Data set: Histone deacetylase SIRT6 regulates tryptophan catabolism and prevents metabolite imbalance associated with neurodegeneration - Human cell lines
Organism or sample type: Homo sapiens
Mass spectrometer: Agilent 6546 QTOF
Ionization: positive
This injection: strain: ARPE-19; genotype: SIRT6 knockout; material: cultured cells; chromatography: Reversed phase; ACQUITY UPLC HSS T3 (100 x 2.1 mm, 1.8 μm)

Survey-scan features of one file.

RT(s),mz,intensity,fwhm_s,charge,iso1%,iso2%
788,353.208,2.2e4,5,-,-,-
788,454.312,2.0e4,5,-,-,-
792,170.096,1.4e5,5,1,13,-
793,326.377,9.4e4,6,1,26,-
793,547.471,5.3e4,180,-,-,-
793,337.104,2.2e4,5,-,-,-
794,387.271,1.9e4,10,-,-,-
796,277.079,3.6e4,4,-,-,-
799,297.082,3.7e4,5,-,-,-
799,399.357,2.7e4,5,-,-,-
799,421.339,1.9e4,5,-,-,-
801,209.153,7.5e4,6,1,15,-
801,167.070,5.9e4,5,-,-,-
804,236.029,3.0e4,5,-,-,-
806,299.182,1.3e5,8,1,17,-
806,294.227,6.5e4,6,-,-,-
806,322.258,4.0e4,5,-,-,-
806,277.200,2.0e4,6,-,-,-
808,311.125,2.7e4,5,-,-,-
811,437.311,7.5e4,6,-,-,-
811,414.237,6.7e4,5,-,-,-
812,430.388,2.6e4,5,-,-,-
813,200.200,1.5e5,5,1,14,-
813,387.270,4.4e4,5,-,-,-
814,377.135,5.2e4,6,1,22,-
814,400.211,4.2e4,6,-,-,-
814,118.094,2.7e4,15,-,-,-
816,167.033,6.1e4,4,-,-,-
816,824.526,3.6e4,169,-,-,-
816,301.140,3.4e4,4,-,-,-
816,343.244,2.4e4,5,-,-,-
817,225.148,2.8e4,4,-,-,-
817,546.486,2.1e4,36,-,-,-
819,197.153,7.4e4,6,1,14,-
819,221.153,3.3e4,5,-,-,-
824,261.105,1.2e5,6,1,16,-
824,283.087,8.6e4,6,1,21,-
824,364.053,1.9e4,6,-,-,-
826,298.346,5.8e4,16,1,21,-
827,279.101,1.2e5,6,-,-,-
827,363.098,6.7e4,5,-,-,-
827,325.142,4.8e4,5,-,-,-
827,272.221,3.8e4,8,-,-,-
827,496.338,2.7e4,6,-,-,-
828,372.135,2.7e4,4,-,-,-
828,761.513,2.4e4,155,-,-,-
829,257.147,4.3e4,123,-,-,-
834,336.310,1.4e5,14,1,27,-
834,312.229,1.3e5,8,-,-,-
834,289.153,9.5e4,8,1,14,-
834,267.171,9.5e4,8,1,19,-
834,291.252,3.0e4,14,1,26,-
834,118.094,2.3e4,73,-,-,-
836,357.260,1.0e5,14,1,20,-
836,308.279,8.1e4,13,1,21,-
836,269.208,6.1e4,13,1,18,-
836,370.200,6.0e4,5,-,-,-
836,325.143,5.8e4,9,-,-,-
837,352.305,4.5e4,14,1,22,-
837,380.336,4.5e4,14,1,25,-
838,228.232,3.1e4,5,-,-,-
841,792.563,3.0e4,187,-,-,-
842,374.253,2.8e4,8,-,-,-
842,311.175,2.2e4,5,-,-,-
843,266.211,1.3e5,19,1,19,-
843,221.153,2.9e4,15,-,-,-
843,238.179,2.2e4,13,-,-,-
846,195.174,4.3e4,6,-,-,-
846,400.392,3.0e4,5,-,-,-
846,322.271,1.9e4,9,-,-,-
848,235.169,1.2e5,5,1,21,-
848,249.184,4.2e4,6,-,-,-
848,204.138,2.0e4,4,-,-,-
849,313.234,1.1e5,8,1,19,-
849,791.560,9.9e4,188,-,-,-
849,336.310,7.9e4,8,-,-,-
849,308.279,3.8e4,8,-,-,-
851,436.393,5.4e4,5,1,38,-
851,338.265,4.5e4,6,-,-,-
851,316.284,2.9e4,6,-,-,-
851,848.514,2.2e4,8,1,59,-
851,853.473,2.1e4,14,1,48,-
851,455.344,1.9e4,5,-,-,-
852,209.153,2.9e4,6,-,-,-
852,855.497,2.2e4,169,-,-,-
854,804.482,3.7e4,10,1,53,-
854,809.443,2.5e4,6,1,45,-
856,322.237,1.1e5,5,-,-,-
856,156.042,9.3e4,152,-,-,-
856,402.408,2.3e4,5,1,32,-
856,484.383,2.2e4,8,-,-,-
857,59.060,5.8e4,226,-,-,-
857,760.461,4.2e4,6,1,48,-
857,765.416,2.5e4,6,1,66,-
858,440.357,2.6e4,8,-,-,-
859,760.510,4.8e4,162,-,-,-
859,716.435,3.7e4,8,1,54,-
859,721.390,2.7e4,6,1,41,-
859,445.312,2.7e4,11,1,33,-
859,176.139,2.6e4,74,-,-,-
